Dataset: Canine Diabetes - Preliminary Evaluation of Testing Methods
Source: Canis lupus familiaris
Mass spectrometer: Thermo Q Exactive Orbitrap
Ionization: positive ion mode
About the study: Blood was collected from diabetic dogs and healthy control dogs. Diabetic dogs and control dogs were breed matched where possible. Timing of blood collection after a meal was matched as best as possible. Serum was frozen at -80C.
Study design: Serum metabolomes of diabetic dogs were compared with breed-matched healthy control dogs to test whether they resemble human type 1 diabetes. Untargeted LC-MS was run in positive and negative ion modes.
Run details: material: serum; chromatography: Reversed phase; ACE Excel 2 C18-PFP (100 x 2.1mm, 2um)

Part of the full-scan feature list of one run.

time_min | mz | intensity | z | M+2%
6.00 | 174.123 | 1.2e6 | 1 | -
6.00 | 158.003 | 6.1e5 | - | -
6.02 | 146.150 | 2.1e5 | - | -
6.07 | 89.507 | 2.5e5 | - | -
6.08 | 332.248 | 2.7e5 | 2 | -
6.08 | 559.150 | 6.6e5 | 1 | 6
6.08 | 174.534 | 6.0e5 | 2 | -
6.08 | 163.026 | 3.9e5 | - | -
6.08 | 537.168 | 3.3e5 | 1 | -
6.08 | 314.145 | 2.3e5 | 1 | -
6.08 | 353.039 | 1.8e5 | 1 | -
6.08 | 133.049 | 1.8e5 | - | -
6.08 | 100.033 | 5.0e5 | - | -
6.08 | 138.043 | 3.9e5 | - | -
6.09 | 408.146 | 2.1e5 | 1 | -
6.10 | 157.083 | 4.0e5 | 1 | -
6.12 | 130.050 | 4.0e5 | - | -
6.13 | 234.115 | 8.8e5 | 1 | 4
6.13 | 92.522 | 4.1e5 | - | -
6.13 | 262.128 | 2.8e5 | 1 | -
6.15 | 210.079 | 2.2e5 | - | -
6.16 | 153.066 | 3.0e5 | 1 | -
6.16 | 99.014 | 2.1e5 | - | -
6.16 | 239.102 | 2.0e5 | - | -
6.17 | 122.547 | 6.9e5 | - | -
6.17 | 171.112 | 4.4e5 | - | -
6.18 | 217.190 | 2.0e5 | 1 | -
6.18 | 101.528 | 1.8e5 | - | -
6.19 | 89.507 | 3.6e5 | - | -
6.19 | 144.102 | 1.8e5 | - | -
6.19 | 124.087 | 1.7e5 | - | -
6.19 | 241.154 | 8.9e5 | 1 | -
6.19 | 82.537 | 6.1e5 | - | -
6.19 | 279.100 | 3.4e5 | 1 | -
6.20 | 90.055 | 5.3e5 | - | -
6.20 | 183.062 | 2.4e5 | - | -
6.20 | 97.514 | 2.2e5 | - | -
6.20 | 156.138 | 4.0e5 | - | -
6.21 | 152.056 | 1.2e6 | - | -
6.21 | 77.038 | 6.3e5 | - | -
6.21 | 91.053 | 5.1e5 | - | -
6.21 | 82.022 | 2.0e5 | - | -
6.22 | 70.013 | 1.2e6 | - | -
6.22 | 166.312 | 4.3e5 | - | -
6.22 | 322.054 | 2.8e5 | - | -
6.22 | 266.010 | 2.0e5 | - | -
6.22 | 104.057 | 1.8e5 | - | -
6.22 | 89.507 | 6.1e5 | - | -
6.22 | 171.102 | 1.2e6 | - | -
6.22 | 165.860 | 4.1e5 | - | -
6.22 | 104.062 | 3.6e5 | - | -
6.22 | 172.956 | 3.0e5 | - | -
6.22 | 158.027 | 3.0e5 | - | -
6.22 | 369.110 | 2.7e5 | - | -
6.22 | 190.085 | 2.7e5 | - | -
6.22 | 534.189 | 2.3e5 | - | -
6.22 | 155.080 | 2.2e5 | - | -
6.22 | 74.023 | 2.1e5 | - | -
6.23 | 250.038 | 1.1e6 | 1 | -
6.23 | 107.049 | 1.0e6 | 1 | -
6.23 | 210.051 | 3.7e5 | - | -
6.23 | 111.541 | 3.2e5 | - | -
6.23 | 77.038 | 8.4e5 | - | -
6.23 | 91.053 | 6.6e5 | - | -
6.23 | 79.054 | 3.9e5 | - | -
6.23 | 121.077 | 2.3e5 | - | -
6.23 | 118.065 | 2.0e5 | - | -
6.23 | 108.536 | 1.9e5 | - | -
6.23 | 190.993 | 1.7e5 | - | -
6.24 | 174.110 | 1.9e5 | - | -
6.24 | 148.075 | 1.7e5 | - | -
6.24 | 99.013 | 1.9e5 | - | -
6.24 | 70.012 | 1.1e6 | - | -
6.24 | 82.022 | 2.1e5 | - | -
6.25 | 166.308 | 4.8e5 | - | -
6.25 | 162.998 | 6.4e5 | - | -
6.25 | 102.128 | 5.7e5 | - | -
6.25 | 215.102 | 1.9e5 | - | -
6.25 | 128.070 | 1.9e5 | - | -
6.26 | 118.123 | 5.1e5 | - | -
6.26 | 132.003 | 3.2e5 | - | -
6.27 | 186.956 | 3.3e5 | - | -
6.27 | 99.014 | 2.5e5 | - | -
6.28 | 166.145 | 2.9e5 | - | -
6.29 | 158.117 | 2.2e5 | - | -
6.31 | 271.092 | 2.7e5 | 1 | -
6.33 | 158.961 | 1.2e6 | - | -
6.34 | 395.153 | 3.2e5 | 1 | -
6.34 | 302.098 | 2.4e5 | 1 | -
6.34 | 533.159 | 5.0e5 | 1 | -
6.34 | 257.099 | 3.3e5 | - | -
6.34 | 141.053 | 3.1e5 | - | -
6.34 | 511.178 | 2.1e5 | 1 | -
6.34 | 186.051 | 1.9e5 | - | -
6.35 | 328.138 | 2.5e5 | 1 | -
6.36 | 161.092 | 3.4e5 | 1 | -
6.38 | 211.107 | 5.4e5 | - | -
6.38 | 195.065 | 5.2e5 | 1 | -
6.40 | 222.079 | 1.8e5 | - | -
6.44 | 146.117 | 1.1e6 | 1 | -
6.44 | 99.014 | 2.6e5 | - | -
6.44 | 124.087 | 2.0e5 | - | -
6.45 | 219.133 | 2.0e5 | 1 | -
6.45 | 185.626 | 2.1e5 | - | -
6.46 | 123.080 | 3.5e5 | - | -
6.47 | 82.537 | 6.1e5 | - | -
6.47 | 180.101 | 6.6e5 | 1 | -
6.47 | 163.086 | 2.4e5 | - | -
6.47 | 120.044 | 2.2e5 | - | -
6.48 | 140.068 | 1.3e6 | 1 | -
6.48 | 136.075 | 8.1e5 | 1 | -
6.48 | 231.073 | 3.0e5 | - | -
6.48 | 94.065 | 1.9e5 | - | -
6.48 | 176.971 | 2.2e5 | - | -
6.48 | 115.039 | 1.6e5 | - | -
6.49 | 202.143 | 4.1e5 | 1 | -
6.50 | 254.160 | 2.0e5 | - | -
6.51 | 140.107 | 1.8e5 | - | -
6.52 | 157.083 | 1.1e6 | 1 | -
6.54 | 247.128 | 1.7e5 | - | -
6.56 | 186.148 | 3.8e5 | 1 | -
6.59 | 267.077 | 3.3e5 | 1 | -
6.59 | 245.095 | 2.7e5 | 1 | -
6.60 | 190.107 | 1.7e5 | - | -
6.61 | 287.073 | 8.6e5 | 1 | -
6.61 | 282.118 | 3.8e5 | 1 | -
6.61 | 99.512 | 4.1e5 | - | -
6.61 | 310.149 | 2.4e5 | 1 | -
6.62 | 171.112 | 1.2e6 | 1 | -
6.62 | 170.562 | 3.5e5 | 2 | -
6.62 | 203.139 | 1.6e5 | - | -
6.62 | 150.049 | 5.7e5 | 2 | -
6.62 | 144.102 | 5.0e5 | 1 | -
6.62 | 242.099 | 3.6e5 | 1 | -
6.62 | 119.049 | 2.8e5 | - | -
6.62 | 99.080 | 2.2e5 | - | -
6.62 | 159.054 | 2.8e5 | 2 | -
6.62 | 128.054 | 2.1e5 | - | -
6.62 | 100.510 | 1.9e5 | - | -
6.63 | 158.081 | 1.2e6 | 1 | -
6.63 | 180.063 | 2.0e5 | - | -
6.63 | 276.143 | 1.9e5 | - | -
6.64 | 134.045 | 2.5e5 | - | -
6.64 | 219.711 | 1.0e6 | 2 | -
6.64 | 240.180 | 8.5e5 | 1 | -
6.64 | 212.149 | 3.6e5 | - | -
6.64 | 99.014 | 2.6e5 | - | -
6.65 | 221.091 | 4.6e5 | 1 | -
6.66 | 262.164 | 3.3e5 | 1 | -
6.67 | 79.018 | 8.7e5 | - | -
6.67 | 193.097 | 3.2e5 | 1 | -
6.67 | 211.107 | 3.1e5 | 1 | -
6.68 | 137.046 | 2.0e5 | - | -
6.70 | 223.071 | 1.8e5 | - | -
6.71 | 143.039 | 4.4e5 | - | -
6.71 | 100.112 | 6.3e5 | 1 | -
6.72 | 298.114 | 2.3e5 | - | -
6.73 | 202.143 | 1.2e6 | 1 | -
6.73 | 305.085 | 6.4e5 | 1 | -
6.73 | 283.103 | 4.3e5 | 1 | -
6.73 | 151.061 | 4.0e5 | - | -
6.73 | 216.123 | 3.0e5 | 1 | -
6.73 | 227.102 | 5.4e5 | - | -
6.74 | 240.101 | 4.1e5 | 1 | -
6.74 | 146.081 | 3.5e5 | 1 | -
6.74 | 100.076 | 2.5e5 | - | -
6.74 | 133.544 | 1.8e5 | - | -
6.75 | 89.507 | 7.3e5 | - | -
6.76 | 170.081 | 2.2e5 | - | -
6.76 | 247.166 | 1.6e5 | - | -
6.79 | 189.123 | 5.0e5 | 1 | -
6.80 | 237.086 | 8.3e5 | 1 | 3
6.81 | 286.103 | 3.1e5 | 1 | -
6.81 | 154.061 | 2.3e5 | - | -
6.81 | 138.091 | 8.8e5 | 1 | -
6.82 | 135.101 | 1.2e6 | 1 | -
6.82 | 157.083 | 1.1e6 | 1 | -
6.82 | 99.014 | 2.7e5 | - | -
6.82 | 231.170 | 2.7e5 | 1 | -
6.84 | 165.112 | 2.1e5 | - | -
6.87 | 70.012 | 1.1e6 | - | -
6.87 | 221.091 | 5.2e5 | 1 | -
6.87 | 122.096 | 3.0e5 | 1 | -
6.87 | 146.117 | 1.7e5 | - | -
6.88 | 251.077 | 9.2e5 | 1 | -
6.88 | 382.170 | 6.9e5 | 1 | 3
6.88 | 210.562 | 6.2e5 | 2 | -
6.88 | 273.059 | 5.9e5 | 1 | -
6.88 | 220.117 | 5.4e5 | 1 | -
6.88 | 137.046 | 3.3e5 | - | -
6.88 | 231.075 | 1.7e5 | 2 | -
6.90 | 210.112 | 2.2e5 | 1 | -
6.90 | 311.170 | 1.7e5 | 1 | -
6.91 | 111.044 | 3.4e5 | - | -
6.91 | 212.206 | 3.5e5 | - | -
6.91 | 129.055 | 3.0e5 | - | -
6.93 | 141.807 | 2.0e5 | - | -
6.94 | 229.069 | 1.9e5 | - | -
6.94 | 183.099 | 5.6e5 | 1 | -
6.94 | 143.106 | 4.1e5 | 1 | -
6.94 | 247.128 | 2.0e5 | - | -
6.96 | 231.133 | 8.3e5 | 1 | -
6.96 | 189.102 | 8.2e5 | 1 | -
6.97 | 311.123 | 2.4e5 | 1 | -
6.98 | 279.097 | 2.4e5 | 1 | -
6.99 | 160.096 | 1.0e6 | 1 | -
7.00 | 178.573 | 2.6e5 | 2 | -
7.00 | 231.170 | 2.0e5 | 1 | -
7.00 | 178.122 | 4.5e5 | 1 | -
7.02 | 134.044 | 2.1e5 | - | -
7.02 | 171.112 | 8.8e5 | 1 | -
7.02 | 82.022 | 3.7e5 | - | -
7.04 | 312.129 | 4.7e5 | 1 | -
7.04 | 134.036 | 3.8e5 | - | -
7.04 | 111.043 | 1.8e5 | - | -
7.04 | 129.055 | 2.7e5 | - | -
7.05 | 208.133 | 1.8e5 | - | -
7.05 | 259.176 | 1.6e5 | - | -
7.06 | 239.148 | 7.5e5 | 1 | -
7.06 | 256.175 | 5.1e5 | 1 | -
7.06 | 284.206 | 2.4e5 | 1 | -
7.06 | 261.130 | 7.0e5 | 1 | -
7.06 | 304.149 | 2.1e5 | 1 | -
7.06 | 136.073 | 2.1e5 | - | -
7.07 | 182.081 | 4.0e5 | 1 | -
7.07 | 223.107 | 3.5e5 | 1 | -
7.08 | 165.541 | 5.7e5 | 2 | -
7.08 | 145.028 | 2.9e5 | - | -
7.08 | 263.196 | 2.8e5 | 1 | -
7.08 | 154.033 | 2.7e5 | 2 | -
7.08 | 89.507 | 8.3e5 | - | -
7.09 | 113.060 | 7.6e5 | 1 | -
7.09 | 126.039 | 3.0e5 | - | -
7.09 | 171.112 | 2.7e5 | 1 | -
7.10 | 160.096 | 1.1e6 | 1 | -
7.10 | 140.552 | 2.4e5 | - | -
7.10 | 142.086 | 2.3e5 | - | -
7.11 | 229.118 | 2.0e5 | - | -
7.11 | 91.524 | 1.7e5 | - | -
7.12 | 172.096 | 8.0e5 | 1 | -
7.12 | 194.078 | 7.8e5 | - | -
7.12 | 217.154 | 2.1e5 | - | -
7.13 | 161.063 | 8.9e5 | 1 | 6
7.13 | 178.089 | 8.5e5 | 1 | 4
7.13 | 230.138 | 3.5e5 | 1 | -
7.14 | 88.076 | 2.6e5 | - | -
7.15 | 154.097 | 2.7e5 | 1 | -
7.15 | 89.507 | 9.0e5 | - | -
7.16 | 261.144 | 4.0e5 | 1 | -
7.17 | 255.133 | 4.5e5 | 1 | -
7.18 | 212.139 | 3.5e5 | - | -
7.18 | 227.138 | 3.5e5 | 1 | -
7.18 | 249.120 | 2.1e5 | 1 | -
7.19 | 231.170 | 7.0e5 | 1 | -
7.19 | 236.094 | 3.5e5 | 1 | -
7.20 | 134.096 | 1.2e6 | - | -
7.21 | 247.128 | 4.6e5 | 1 | -
7.23 | 263.196 | 2.2e5 | 1 | -
7.24 | 181.083 | 2.7e5 | 1 | -
7.24 | 89.507 | 9.2e5 | - | -
7.24 | 227.138 | 2.3e5 | 1 | -
7.26 | 250.110 | 1.9e5 | - | -
7.26 | 298.005 | 1.9e5 | - | -
7.27 | 192.068 | 3.0e5 | - | -
7.28 | 83.517 | 1.7e5 | - | -
7.29 | 100.029 | 2.9e5 | - | -
7.29 | 112.112 | 1.8e5 | - | -
7.29 | 102.006 | 1.7e5 | - | -
7.29 | 171.112 | 6.4e5 | 1 | -
7.30 | 92.522 | 5.1e5 | - | -
7.30 | 82.022 | 4.5e5 | - | -
7.30 | 244.154 | 2.4e5 | - | -
7.30 | 89.507 | 1.0e6 | - | -
7.30 | 146.980 | 2.5e5 | - | -
7.31 | 144.982 | 5.1e5 | - | -
7.31 | 97.514 | 3.0e5 | - | -
7.31 | 127.039 | 2.7e5 | - | -
7.32 | 305.156 | 5.3e5 | 1 | -
7.33 | 300.201 | 1.1e6 | 1 | -
7.33 | 283.174 | 3.7e5 | 1 | -
7.34 | 223.094 | 1.7e5 | - | -
7.34 | 192.138 | 5.3e5 | 1 | -
7.36 | 232.154 | 9.8e5 | 1 | -
7.36 | 175.047 | 2.3e5 | - | -
7.37 | 225.109 | 1.8e5 | - | -
7.38 | 236.127 | 3.8e5 | 1 | -
7.39 | 167.081 | 1.9e5 | - | -
7.40 | 82.022 | 4.2e5 | - | -
7.41 | 367.149 | 6.4e5 | 1 | 3
7.41 | 258.169 | 4.0e5 | 1 | -
7.42 | 188.128 | 3.6e5 | - | -
7.42 | 195.112 | 1.8e5 | - | -
7.43 | 240.032 | 6.9e5 | 1 | 5
7.43 | 224.068 | 4.7e5 | 1 | -
7.43 | 197.128 | 3.5e5 | 1 | -
7.43 | 143.073 | 2.6e5 | 1 | -
7.43 | 144.081 | 2.6e5 | - | -
7.44 | 79.018 | 5.5e5 | - | -
7.44 | 232.154 | 1.3e6 | 1 | -
7.44 | 336.031 | 2.7e5 | 1 | -
7.46 | 231.170 | 4.9e5 | 1 | -
7.46 | 307.977 | 2.0e5 | 1 | -
7.46 | 295.005 | 6.8e5 | 1 | 5
7.46 | 136.112 | 4.4e5 | 1 | -
7.46 | 223.107 | 4.3e5 | 1 | -
7.46 | 218.969 | 1.9e5 | - | -
7.46 | 265.121 | 1.8e5 | 1 | -
7.47 | 140.528 | 3.7e5 | - | -
7.48 | 172.549 | 1.7e5 | - | -
7.49 | 204.123 | 2.8e5 | 1 | -
7.49 | 321.111 | 2.1e5 | 1 | -
7.50 | 146.060 | 4.6e5 | 1 | -
7.50 | 82.022 | 4.3e5 | - | -
7.50 | 102.006 | 1.9e5 | - | -
7.51 | 281.112 | 3.4e5 | 1 | -
7.51 | 89.507 | 9.9e5 | - | -
7.51 | 83.517 | 1.8e5 | - | -
7.52 | 183.112 | 7.3e5 | 1 | -
7.52 | 211.107 | 2.0e5 | - | -
7.52 | 243.182 | 2.1e5 | 2 | -
7.52 | 179.581 | 2.6e5 | 2 | -
7.53 | 344.227 | 1.1e6 | 1 | 3
7.53 | 327.200 | 2.3e5 | 1 | -
7.53 | 349.182 | 3.5e5 | 1 | -
7.53 | 102.007 | 1.7e5 | - | -
7.54 | 217.097 | 3.6e5 | 1 | -
7.54 | 194.175 | 2.4e5 | - | -
7.54 | 109.022 | 4.7e5 | - | -
7.54 | 82.022 | 4.3e5 | - | -
7.54 | 111.537 | 3.6e5 | - | -
7.54 | 102.061 | 2.2e5 | - | -
7.55 | 154.990 | 4.6e5 | - | -
7.55 | 109.521 | 2.2e5 | - | -
7.55 | 180.100 | 2.2e5 | - | -
7.56 | 230.149 | 1.8e5 | - | -
7.56 | 110.522 | 6.2e5 | - | -
7.56 | 117.091 | 2.0e5 | - | -
7.56 | 130.509 | 1.7e5 | - | -
7.56 | 166.143 | 2.1e5 | - | -
7.57 | 82.022 | 4.5e5 | - | -
7.57 | 215.125 | 2.1e5 | - | -
7.57 | 267.133 | 1.8e5 | 1 | -
7.58 | 89.507 | 1.1e6 | - | -
7.58 | 123.049 | 2.7e5 | - | -
7.58 | 94.045 | 1.0e6 | - | -
7.58 | 224.091 | 5.6e5 | 1 | -
7.58 | 131.106 | 2.3e5 | 1 | -
7.59 | 103.031 | 2.8e5 | - | -
7.59 | 73.065 | 2.2e5 | - | -
7.59 | 139.018 | 6.3e5 | - | -
7.60 | 89.507 | 1.0e6 | - | -
7.60 | 211.107 | 3.4e5 | 1 | -
7.60 | 155.118 | 2.9e5 | - | -
7.60 | 248.004 | 2.3e5 | - | -
7.60 | 169.085 | 1.9e5 | - | -
7.60 | 83.517 | 1.6e5 | - | -
7.61 | 79.018 | 6.0e5 | - | -
7.61 | 283.104 | 2.3e5 | - | -
7.61 | 90.507 | 1.7e5 | - | -
7.61 | 113.035 | 2.4e5 | - | -
7.62 | 243.053 | 9.0e5 | - | -
7.62 | 230.097 | 8.8e5 | - | -
7.62 | 264.141 | 2.6e5 | - | -
7.62 | 190.083 | 2.4e5 | - | -
7.62 | 162.110 | 4.3e5 | - | -
7.62 | 163.554 | 3.7e5 | - | -
7.62 | 168.016 | 3.7e5 | - | -
7.62 | 91.054 | 2.1e5 | - | -
7.62 | 115.053 | 1.0e6 | - | -
7.62 | 204.790 | 9.1e5 | - | -
7.62 | 224.070 | 6.4e5 | - | -
7.62 | 249.060 | 3.8e5 | - | -
7.63 | 203.082 | 5.3e5 | - | -
7.63 | 77.038 | 4.1e5 | - | -
7.63 | 431.168 | 2.8e5 | - | -
7.63 | 221.092 | 9.6e5 | - | -
7.63 | 170.060 | 7.9e5 | - | -
7.63 | 204.090 | 6.2e5 | - | -
7.63 | 447.132 | 5.9e5 | 1 | -
7.63 | 346.154 | 5.4e5 | - | -
7.63 | 237.086 | 4.9e5 | - | -
7.63 | 175.087 | 2.2e5 | - | -
7.63 | 142.065 | 5.0e5 | - | -
7.63 | 651.221 | 4.2e5 | - | -
7.63 | 157.076 | 4.1e5 | - | -
7.63 | 158.084 | 2.8e5 | - | -
7.63 | 74.021 | 2.1e5 | - | -
7.63 | 158.059 | 4.5e5 | - | -
7.63 | 632.247 | 3.5e5 | 2 | -
7.63 | 151.035 | 3.2e5 | - | -
7.64 | 219.075 | 2.9e5 | - | -
7.64 | 119.089 | 2.4e5 | - | -
7.64 | 151.544 | 7.5e5 | - | -
7.64 | 142.539 | 5.1e5 | - | -
7.64 | 281.113 | 3.3e5 | - | -
7.64 | 305.020 | 2.9e5 | - | -
7.64 | 119.068 | 1.7e5 | - | -
7.64 | 111.541 | 9.3e5 | - | -
7.65 | 217.096 | 1.3e6 | 1 | -
7.65 | 113.035 | 2.7e5 | - | -
